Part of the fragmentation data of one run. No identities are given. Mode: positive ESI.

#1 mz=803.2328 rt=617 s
136.1109: 235
138.1060: 119
158.9643: 225
226.9530: 1000
227.9563: 84
362.9346: 90
498.9088: 88
634.8824: 85
800.5571: 145
801.2222: 82

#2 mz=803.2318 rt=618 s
140.1413: 100
158.9637: 245
226.9508: 726
362.9281: 332
430.9147: 76
498.9010: 162
799.5339: 74
800.5357: 82
801.4843: 118
803.2237: 1000

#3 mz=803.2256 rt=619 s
90.9752: 101
136.1125: 91
140.1448: 115
158.9657: 130
226.9529: 578
362.9274: 182
430.9174: 163
498.8977: 114
783.5162: 143
803.2230: 1000

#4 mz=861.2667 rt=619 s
90.9758: 45
117.0909: 42
158.9616: 118
226.9521: 136
838.1013: 41
841.2432: 48
858.5727: 80
859.5552: 48
859.7273: 44
861.2689: 1000

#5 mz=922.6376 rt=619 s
158.9640: 234
226.9525: 812
261.1141: 240
262.1684: 227
362.9185: 198
899.9726: 295
918.9536: 305
919.3144: 542
919.6345: 266
922.6371: 1000

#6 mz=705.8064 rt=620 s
158.9635: 326
226.9513: 1000
362.9285: 294
365.1381: 190
430.9139: 445
686.1252: 161
686.8011: 264
687.1352: 128
687.4764: 188
705.8062: 485

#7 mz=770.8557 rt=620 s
158.9638: 327
226.9518: 1000
294.9430: 84
362.9296: 177
430.9176: 208
498.9061: 258
566.8894: 252
634.8707: 152
767.2864: 99
768.8356: 89

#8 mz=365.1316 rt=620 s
90.9772: 194
91.9818: 17
158.9657: 206
159.9714: 19
226.9518: 173
227.9543: 33
228.9509: 17
243.1078: 9
363.2495: 27
365.1361: 1000

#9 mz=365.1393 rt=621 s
90.9767: 132
158.9644: 138
162.9974: 10
226.9510: 133
227.9568: 9
228.9556: 9
243.1023: 8
252.8711: 8
363.2485: 9
365.1355: 1000

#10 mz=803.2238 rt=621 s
158.9647: 136
226.9515: 473
362.9267: 118
430.9084: 165
498.9075: 94
801.2327: 90
801.4796: 69
801.5645: 110
801.6729: 68
803.2219: 1000

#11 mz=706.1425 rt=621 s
158.9620: 194
226.9510: 953
227.9559: 104
362.9159: 130
365.1358: 307
366.1399: 118
430.9124: 702
686.8069: 246
687.1387: 222
706.1411: 1000

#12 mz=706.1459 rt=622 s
158.9639: 220
226.9519: 567
362.9249: 212
365.1359: 109
430.9138: 498
498.9018: 150
686.8011: 153
687.1337: 99
704.4665: 123
706.1437: 1000

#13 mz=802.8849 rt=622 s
157.1072: 49
226.9519: 503
362.9231: 159
430.9136: 203
498.9094: 97
530.9131: 49
782.5461: 46
791.8528: 48
800.5284: 50
802.8879: 1000

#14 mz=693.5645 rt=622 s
90.9767: 142
158.9659: 163
226.9555: 236
680.9560: 177
690.4674: 148
690.8105: 122
691.4505: 521
691.4992: 132
691.8057: 110
693.5652: 1000

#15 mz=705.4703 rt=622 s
158.9651: 196
226.9500: 459
362.9241: 225
365.1371: 171
430.9153: 369
498.9028: 99
566.8870: 112
687.1282: 109
703.8088: 78
705.4656: 1000

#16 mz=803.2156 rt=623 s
158.9632: 81
226.9505: 249
362.9247: 66
430.9133: 137
498.8976: 96
799.6307: 47
800.5548: 41
801.2432: 47
801.5746: 67
803.2223: 1000

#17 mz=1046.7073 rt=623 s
158.9638: 314
226.9498: 641
298.9673: 132
362.9219: 117
430.9169: 510
638.9044: 113
770.8363: 145
906.8182: 151
1023.6965: 140
1046.7040: 1000

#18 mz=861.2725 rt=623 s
226.9519: 200
343.2251: 50
362.9305: 68
750.0049: 46
789.5979: 50
803.2250: 60
857.9202: 50
858.6730: 54
859.2711: 66
861.2635: 1000

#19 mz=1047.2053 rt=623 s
226.9521: 490
362.9268: 111
383.2800: 64
430.9081: 126
838.8379: 58
1018.2072: 75
1019.1965: 67
1023.6979: 152
1024.7125: 81
1047.2014: 1000

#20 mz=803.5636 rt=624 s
90.9789: 60
158.9630: 134
226.9490: 487
227.9508: 75
362.9255: 146
430.9146: 170
498.9019: 168
801.2349: 64
801.5760: 99
803.5567: 1000

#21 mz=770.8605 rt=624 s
90.9787: 78
158.9643: 308
226.9496: 1000
294.9534: 102
362.9276: 297
430.9142: 342
431.9147: 67
498.9012: 284
566.8835: 254
634.8669: 121

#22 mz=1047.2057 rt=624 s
226.9502: 367
362.9206: 136
430.9127: 129
770.8463: 72
1017.7047: 63
1023.7309: 54
1024.1995: 79
1044.2327: 62
1044.7164: 69
1047.2046: 1000

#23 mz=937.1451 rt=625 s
158.9648: 312
226.9517: 1000
243.9370: 190
362.9253: 210
430.9247: 268
498.9041: 266
634.8659: 217
866.6632: 146
918.9732: 207
937.1351: 917

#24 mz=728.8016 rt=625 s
685.4371: 1000
686.4383: 558
687.4336: 131
705.4639: 268
705.7991: 134
706.1470: 165
706.4862: 103
706.8087: 82
707.1560: 68
725.4890: 101

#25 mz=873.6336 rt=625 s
226.9505: 235
337.1043: 65
362.9233: 51
430.9118: 49
498.9003: 63
559.5156: 1000
560.5201: 413
561.5199: 63
566.8869: 49
870.5829: 50

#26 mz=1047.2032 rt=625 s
87.0443: 43
158.9623: 36
226.9525: 160
362.9264: 64
430.9147: 47
1023.6990: 56
1024.2047: 88
1024.7170: 41
1025.1976: 36
1047.2053: 1000

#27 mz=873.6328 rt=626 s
158.9627: 45
226.9500: 157
337.1051: 69
362.9189: 30
430.9116: 40
559.5162: 1000
560.5214: 379
561.5285: 76
566.8914: 56

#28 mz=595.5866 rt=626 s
90.9749: 159
158.9645: 449
226.9493: 1000
283.2855: 148
294.9402: 128
358.9555: 119
362.9239: 180
430.9062: 180
538.5294: 125
595.5912: 177

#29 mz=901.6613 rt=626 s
158.9646: 90
226.9500: 370
362.9230: 103
365.1407: 64
430.9172: 75
559.5170: 1000
560.5220: 454
561.5217: 101
899.6255: 279
899.9476: 264

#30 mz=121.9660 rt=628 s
121.0873: 63
121.9661: 1000
122.0955: 358

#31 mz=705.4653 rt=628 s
87.0456: 40
158.9640: 91
226.9511: 457
294.9384: 43
362.9210: 73
365.1346: 98
430.9139: 239
690.4745: 39
703.8164: 36
705.4681: 1000

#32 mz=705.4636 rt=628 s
90.9756: 42
158.9617: 87
226.9500: 409
362.9283: 153
365.1358: 98
430.9127: 300
498.8976: 71
566.8873: 89
690.4611: 48
705.4654: 1000

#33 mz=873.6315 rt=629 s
158.9653: 85
226.9496: 215
337.1036: 57
430.9095: 103
559.5179: 1000
560.5192: 371
561.5251: 60
566.8928: 44
737.5500: 75
871.5872: 43

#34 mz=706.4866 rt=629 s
158.9633: 27
226.9514: 239
227.9574: 26
362.9267: 48
365.1368: 64
430.9156: 102
498.9070: 24
704.1539: 28
704.4829: 64
706.4828: 1000

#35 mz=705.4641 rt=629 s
158.9627: 188
226.9507: 557
362.9290: 182
365.1302: 102
430.9145: 384
431.9179: 68
498.9032: 85
566.8814: 75
703.8131: 75
705.4646: 1000

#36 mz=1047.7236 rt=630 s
158.9650: 37
226.9511: 249
362.9224: 36
564.8561: 29
795.5477: 29
1023.7092: 80
1024.2029: 57
1044.7235: 76
1045.7435: 66
1047.7114: 1000

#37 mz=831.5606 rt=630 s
90.9751: 184
158.9663: 249
226.9511: 679
294.9294: 130
559.5281: 177
560.5175: 220
763.5663: 1000
764.5742: 661
765.5871: 247
829.5453: 119

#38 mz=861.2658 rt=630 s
226.9527: 128
603.9241: 39
789.5716: 47
803.2009: 41
857.5893: 50
857.6656: 49
858.5839: 63
858.6806: 69
859.6064: 73
861.2686: 1000

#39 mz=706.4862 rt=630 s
158.9635: 32
226.9521: 120
362.9261: 63
365.1372: 69
430.9178: 97
498.9058: 34
566.8901: 23
704.4740: 48
704.9703: 25
706.4872: 1000

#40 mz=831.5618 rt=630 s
158.9645: 105
226.9525: 527
362.9287: 239
559.5209: 282
682.1961: 77
763.5700: 1000
764.5822: 380
765.5831: 222
828.5674: 111
829.5550: 205

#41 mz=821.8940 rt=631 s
226.9552: 312
351.2284: 104
785.5206: 111
802.8853: 182
803.2255: 166
803.5591: 180
807.2443: 109
819.8852: 142
820.2370: 201
821.8889: 1000

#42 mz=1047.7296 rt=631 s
87.0424: 44
226.9571: 159
227.9555: 43
337.1018: 41
430.9164: 83
702.8636: 37
1024.1926: 44
1044.2404: 60
1044.7338: 62
1047.7151: 1000

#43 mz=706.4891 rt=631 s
158.9641: 53
226.9526: 172
362.9254: 55
365.1328: 64
430.9106: 90
431.9191: 22
704.1511: 27
704.4753: 34
704.9574: 44
706.4855: 1000

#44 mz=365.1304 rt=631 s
90.9767: 194
129.9881: 14
158.9644: 211
193.0773: 10
226.9516: 187
243.0979: 13
298.9776: 21
363.1867: 11
363.2442: 33
365.1358: 1000

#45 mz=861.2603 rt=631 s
158.9666: 52
200.9547: 63
226.9489: 126
467.3110: 46
857.6093: 53
857.6734: 61
859.5535: 53
859.6068: 64
859.7104: 52
861.2696: 1000

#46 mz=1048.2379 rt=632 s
87.0438: 70
158.9605: 70
226.9495: 205
362.9237: 59
986.0267: 59
1023.7493: 72
1024.1992: 87
1024.7175: 136
1046.7031: 779
1048.2271: 1000

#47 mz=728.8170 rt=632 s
685.4386: 1000
686.4429: 570
687.4480: 228
705.4667: 187
705.8115: 185
706.1422: 224
706.4897: 350
706.8220: 272
725.5021: 214
725.8361: 166

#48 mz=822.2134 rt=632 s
81.0304: 98
226.9518: 395
802.8873: 259
803.2298: 321
803.5638: 231
803.9229: 94
819.7181: 111
820.2453: 84
820.5501: 120
822.2199: 1000

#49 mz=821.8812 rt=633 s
226.9547: 278
320.8751: 111
802.8967: 268
803.2273: 397
803.5411: 135
803.8871: 129
812.3693: 119
819.8961: 125
820.2420: 145
821.8859: 1000

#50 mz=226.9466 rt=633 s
90.9768: 1000
111.1186: 44
144.1017: 30
158.9646: 337

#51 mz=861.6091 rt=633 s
226.9518: 222
360.2432: 39
488.8820: 41
795.5598: 32
836.6937: 35
857.6451: 35
858.6653: 44
859.2902: 42
859.6144: 74
861.6006: 1000

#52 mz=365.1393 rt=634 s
90.9772: 150
158.9627: 149
163.0028: 15
226.9071: 15
226.9522: 146
227.9535: 12
230.9900: 12
298.9720: 12
300.7044: 13
365.1367: 1000

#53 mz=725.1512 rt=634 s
226.9501: 168
685.4363: 1000
686.4421: 272
687.4488: 114
705.4689: 114
706.1503: 245
706.4901: 308
706.8168: 220
707.1505: 136
725.1553: 448

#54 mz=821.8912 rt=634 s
158.9630: 196
226.9518: 336
362.9271: 123
430.9106: 110
802.8811: 243
803.2303: 254
803.5624: 316
803.8954: 172
820.2542: 99
821.8875: 1000

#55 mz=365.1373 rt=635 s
90.9766: 193
158.9653: 152
162.9979: 10
226.9528: 192
228.9572: 14
243.0956: 9
292.9486: 9
298.9800: 16
351.0160: 9
365.1357: 1000

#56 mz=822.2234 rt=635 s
158.9646: 148
226.9530: 283
686.4503: 116
785.5193: 139
786.0092: 183
803.2323: 326
803.5551: 283
820.2382: 299
820.5559: 299
822.2227: 1000

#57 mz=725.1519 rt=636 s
226.9501: 177
685.4376: 1000
686.4417: 527
706.1144: 166
706.1587: 361
706.4831: 282
706.8220: 165
707.1514: 114
722.5045: 123
725.1550: 799

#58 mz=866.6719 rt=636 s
184.8856: 77
226.9531: 428
227.9607: 77
362.9218: 85
430.9074: 77
862.2922: 109
862.5963: 182
863.5762: 124
864.5670: 94
866.6752: 1000

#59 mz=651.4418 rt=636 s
158.9664: 61
226.9502: 249
243.9440: 107
337.1035: 1000
338.1109: 220
447.9034: 56
648.4427: 177
648.7905: 62
649.4176: 54
651.4387: 411

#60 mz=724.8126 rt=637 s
226.9522: 157
685.4394: 743
686.4446: 430
687.4468: 147
706.1497: 451
706.4853: 293
706.8243: 189
707.1584: 106
722.5047: 104
724.8149: 1000

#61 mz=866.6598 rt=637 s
158.9626: 411
226.9520: 1000
362.9215: 356
430.9091: 535
822.5545: 366
862.2651: 436
862.6039: 525
863.5645: 530
863.6884: 366
864.5797: 624

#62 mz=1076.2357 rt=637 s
158.9630: 336
226.9516: 1000
227.9566: 168
362.9268: 217
430.9140: 383
498.9065: 111
566.8922: 131
771.8383: 120
906.8185: 124
1076.2285: 806

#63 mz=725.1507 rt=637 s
685.4363: 621
686.4417: 387
706.1597: 241
706.4880: 235
706.8249: 71
707.1379: 60
721.5093: 71
723.1674: 60
723.4984: 88
725.1525: 1000

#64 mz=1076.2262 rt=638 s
158.9629: 124
226.9525: 734
362.9305: 445
430.9185: 182
770.8484: 266
838.8475: 131
1047.7241: 161
1052.7434: 129
1053.2078: 133
1076.2311: 1000

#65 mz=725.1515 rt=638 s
226.9540: 68
685.4364: 520
686.4356: 238
687.4401: 93
705.8030: 62
706.1490: 106
706.4840: 181
706.8145: 47
723.4997: 76
725.1512: 1000

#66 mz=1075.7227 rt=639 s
226.9527: 1000
337.0962: 74
362.9256: 332
430.9144: 321
702.8868: 73
838.8523: 78
1043.0627: 83
1052.7263: 78
1053.7216: 80
1075.7305: 821

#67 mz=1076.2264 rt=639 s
226.9491: 422
362.9301: 179
430.9146: 86
431.9143: 57
469.9222: 55
702.8561: 98
770.8605: 85
907.8350: 64
1073.7477: 58
1076.2260: 1000

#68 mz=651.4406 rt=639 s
158.9666: 64
226.9502: 141
337.1050: 1000
338.1042: 148
379.9093: 109
447.9073: 102
648.1068: 118
648.4355: 108
649.4294: 94
651.4434: 271

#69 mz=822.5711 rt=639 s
90.9766: 454
158.9618: 765
226.9523: 1000
362.9266: 529
802.5422: 638
803.2305: 487
803.5543: 680
803.8860: 680
819.5330: 664
821.0608: 697

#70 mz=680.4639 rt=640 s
226.9516: 418
270.9813: 111
337.1023: 476
338.1048: 150
365.1376: 1000
366.1367: 404
609.4027: 98
677.4067: 549
678.4114: 267
680.4680: 427

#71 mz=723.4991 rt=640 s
87.0429: 180
177.0079: 187
226.9492: 311
337.0993: 162
685.4364: 1000
686.4391: 603
706.1566: 225
706.4951: 198
709.4719: 154
723.4893: 190

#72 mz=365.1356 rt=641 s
90.9767: 248
158.9636: 229
159.9684: 11
161.0194: 14
226.9061: 9
226.9505: 188
227.9525: 22
243.0991: 15
363.2509: 11
365.1352: 1000

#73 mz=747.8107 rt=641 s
200.9494: 425
226.9508: 545
677.5897: 237
724.8090: 443
725.1443: 833
725.4838: 1000
725.8187: 602
744.4870: 243
744.8206: 431
745.1759: 260

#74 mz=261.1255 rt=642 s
135.1037: 718
147.0812: 875
189.0697: 500
201.0583: 750
217.0547: 1000
230.0963: 656
243.0846: 687

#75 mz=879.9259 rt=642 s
217.1046: 295
226.9522: 1000
843.5627: 258
844.0651: 295
860.9362: 390
861.2688: 803
861.5953: 586
861.9324: 708
862.2732: 281
879.9272: 861

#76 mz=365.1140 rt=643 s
90.9775: 603
158.9653: 850
159.9709: 31
201.0759: 43
226.9512: 1000
227.9587: 73
297.9352: 38
306.2165: 31
363.1618: 31
363.2468: 60

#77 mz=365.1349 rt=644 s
90.9764: 177
158.9636: 134
163.0002: 6
226.9520: 195
298.9690: 7
363.2411: 17
365.1369: 1000

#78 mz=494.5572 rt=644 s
90.9769: 192
119.1046: 111
158.9634: 341
171.0208: 86
205.0834: 89
226.9049: 116
226.9511: 1000
362.9242: 197
492.3008: 105
492.5382: 124

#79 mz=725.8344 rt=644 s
87.0439: 50
186.1270: 45
226.9516: 124
685.4379: 565
686.4404: 233
723.1578: 52
723.5062: 96
724.0071: 82
724.1896: 65
725.8290: 1000

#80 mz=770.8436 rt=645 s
158.9633: 206
226.9525: 1000
294.9379: 82
362.9257: 160
430.9204: 179
498.9001: 344
566.8884: 108
634.8771: 83
726.1580: 68
767.9217: 102

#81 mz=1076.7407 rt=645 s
226.9527: 600
430.9000: 121
430.9370: 108
468.9939: 83
770.8735: 108
838.8392: 113
906.8285: 90
1054.2433: 101
1074.2643: 104
1076.7336: 1000

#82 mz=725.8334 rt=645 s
226.9502: 64
362.9323: 23
685.4351: 261
686.4417: 139
706.1625: 24
723.8420: 25
724.0087: 45
724.1959: 25
724.2504: 71
725.8318: 1000

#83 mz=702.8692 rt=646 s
158.9644: 332
226.9534: 1000
362.9265: 229
365.1408: 105
430.9119: 690
566.8875: 127
698.9537: 133
699.4539: 157
699.9655: 118
700.4701: 77

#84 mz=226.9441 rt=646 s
90.9770: 1000
158.9636: 380

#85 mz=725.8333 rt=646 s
226.9542: 77
685.4357: 294
686.4419: 132
705.4595: 30
722.4986: 28
723.1618: 28
723.9952: 45
724.1600: 35
724.2430: 82
725.8337: 1000

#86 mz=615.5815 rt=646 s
307.3169: 27
336.3401: 24
337.1168: 30
342.9100: 23
362.9199: 36
365.1351: 23
612.4026: 61
613.3425: 53
613.8757: 27
615.5836: 1000

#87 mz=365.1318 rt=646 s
90.9772: 1000
91.9788: 60
108.9775: 39
158.9634: 684
163.8052: 42
226.9518: 780
243.1045: 61
325.0175: 48
363.1603: 34
363.2535: 64

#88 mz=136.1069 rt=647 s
106.0683: 50
120.0817: 203
121.0891: 1000
129.9532: 74
134.1009: 109

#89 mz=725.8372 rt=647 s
175.1377: 24
685.4426: 211
686.4375: 93
687.4396: 35
722.4910: 28
723.1317: 22
723.4975: 26
724.0012: 57
724.2581: 49
725.8353: 1000

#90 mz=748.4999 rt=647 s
158.9641: 263
200.9526: 247
226.9509: 538
725.1427: 349
725.5005: 578
725.8303: 1000
726.1671: 605
726.5018: 393
744.4941: 306
745.1741: 333

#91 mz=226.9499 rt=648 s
90.9771: 1000
158.9633: 294

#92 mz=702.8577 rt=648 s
158.9645: 648
226.9519: 1000
227.9551: 107
362.9310: 414
365.1360: 220
430.9144: 887
431.9148: 125
498.8987: 184
566.8919: 123
699.4479: 118

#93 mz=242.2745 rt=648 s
85.1010: 1000
98.0642: 286
107.9654: 429
160.9730: 253
172.9784: 286
182.9652: 187
210.0859: 187

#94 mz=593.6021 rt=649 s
158.9646: 273
184.8943: 143
226.9498: 165
309.3279: 292
310.3111: 1000
311.3113: 146
590.4017: 146
590.4337: 199
591.3533: 146
593.5983: 736

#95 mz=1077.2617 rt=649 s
90.9770: 103
226.9533: 707
362.9306: 328
430.9211: 327
498.9096: 117
702.8676: 138
770.8460: 108
1074.7904: 123
1075.7383: 446
1077.2482: 1000

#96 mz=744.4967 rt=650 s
150.1303: 231
226.9526: 436
362.9226: 238
676.5919: 696
725.4939: 723
725.8360: 687
726.1690: 492
726.4962: 277
742.5194: 294
744.4965: 1000

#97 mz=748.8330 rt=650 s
226.9504: 547
243.9411: 193
725.1479: 494
725.5054: 1000
725.8284: 851
726.1757: 709
726.4973: 272
745.1736: 339
745.5088: 329
745.8458: 225

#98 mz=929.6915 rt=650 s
158.9633: 166
226.9521: 603
243.9441: 122
420.9039: 125
585.8992: 128
615.5863: 1000
616.5861: 639
658.9356: 120
839.6412: 136
925.7014: 120

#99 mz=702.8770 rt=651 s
90.9775: 173
158.9632: 206
226.9517: 1000
362.9248: 189
365.1391: 111
430.9167: 562
431.9134: 172
566.8962: 150
698.9505: 129
699.9814: 92

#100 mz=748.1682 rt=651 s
226.9530: 602
725.1541: 317
725.4996: 808
725.8342: 540
726.1689: 446
744.1658: 676
744.4980: 763
744.8369: 1000
745.1649: 379
745.5037: 271

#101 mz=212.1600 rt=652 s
84.0843: 30
130.0593: 43
130.0867: 1000
130.1361: 40
131.0931: 77
171.0913: 33
195.1180: 57

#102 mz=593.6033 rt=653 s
90.9801: 102
106.0862: 94
117.0973: 104
120.9889: 142
158.9587: 117
226.9493: 211
310.3144: 1000
311.3143: 155
327.3322: 135
590.4554: 145

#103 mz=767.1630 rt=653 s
101.0714: 365
158.9663: 249
226.9509: 1000
362.9320: 217
430.9198: 253
498.9062: 296
566.8977: 223
744.4908: 147
744.8267: 143
765.5114: 179

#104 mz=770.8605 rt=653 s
158.9652: 188
226.9519: 1000
362.9221: 239
430.9143: 296
498.9041: 356
566.8883: 180
634.8665: 103
744.4887: 165
744.8433: 132
745.1718: 92

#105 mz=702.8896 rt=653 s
90.9787: 58
158.9645: 232
226.9524: 1000
294.9404: 65
362.9297: 185
430.9146: 407
498.9138: 104
566.8900: 100
698.9501: 60
699.4642: 149

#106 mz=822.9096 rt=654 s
158.9620: 340
218.9248: 133
226.9516: 694
243.9464: 136
422.8837: 136
430.9147: 221
786.0254: 147
803.2271: 201
820.5522: 496
822.9091: 1000

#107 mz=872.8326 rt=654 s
158.9637: 263
226.9507: 1000
294.9402: 146
337.1102: 113
362.9263: 281
430.9177: 297
559.5289: 342
566.8884: 358
734.6597: 182
870.1149: 135

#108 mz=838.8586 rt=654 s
90.9795: 71
158.9637: 274
226.9510: 1000
362.9274: 273
430.9127: 320
498.9044: 128
566.8873: 120
634.8699: 85
702.8688: 138
703.8774: 101

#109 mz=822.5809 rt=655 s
90.9775: 161
158.9660: 340
226.9490: 473
362.9323: 134
430.9092: 134
466.3184: 100
480.0234: 102
615.5692: 141
820.5454: 157
822.5718: 1000

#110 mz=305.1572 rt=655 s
189.9363: 48
212.2370: 115
305.1569: 1000

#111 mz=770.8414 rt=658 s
158.9648: 343
226.9516: 1000
362.9254: 484
430.9171: 371
498.8998: 328
566.8916: 187
634.8895: 163
744.4954: 230
744.8320: 196
745.5146: 93

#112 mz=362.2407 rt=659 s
90.9768: 445
158.9637: 497
226.9510: 554
227.9612: 26
243.0955: 21
360.3660: 43
362.2429: 1000

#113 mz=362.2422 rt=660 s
90.9767: 241
158.9636: 305
226.9516: 470
227.9548: 16
294.9311: 17
301.1352: 15
360.3611: 16
362.2416: 1000

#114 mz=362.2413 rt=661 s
90.9758: 128
158.9638: 214
226.7541: 9
226.9516: 285
227.9632: 17
264.9905: 13
321.2670: 13
360.3692: 39
362.2412: 1000

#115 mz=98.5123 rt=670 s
78.0506: 36
86.0068: 65
86.8747: 40
87.0043: 1000
88.0044: 84
88.9616: 33
90.9463: 106
95.0122: 36
96.0098: 836
97.0080: 249

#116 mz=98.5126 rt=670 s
77.9984: 94
85.9993: 51
87.0043: 981
87.0534: 46
88.0053: 65
90.9495: 110
94.9981: 41
96.0090: 1000
96.1326: 48
97.0082: 264

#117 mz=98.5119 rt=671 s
78.0008: 48
82.9967: 51
86.0027: 42
87.0048: 1000
87.0427: 54
87.9488: 48
90.9467: 102
95.9123: 48
96.0091: 976
97.0097: 61

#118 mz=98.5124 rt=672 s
74.9528: 34
77.9990: 56
86.0073: 48
87.0045: 926
88.0034: 81
88.0240: 34
90.9475: 96
95.0125: 36
96.0092: 1000
97.0096: 94

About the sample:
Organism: Homo sapiens
Instrument: maXis
Material: feces
Data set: Danone fermentation study
Tags: fecal, fermentation, fermented foods
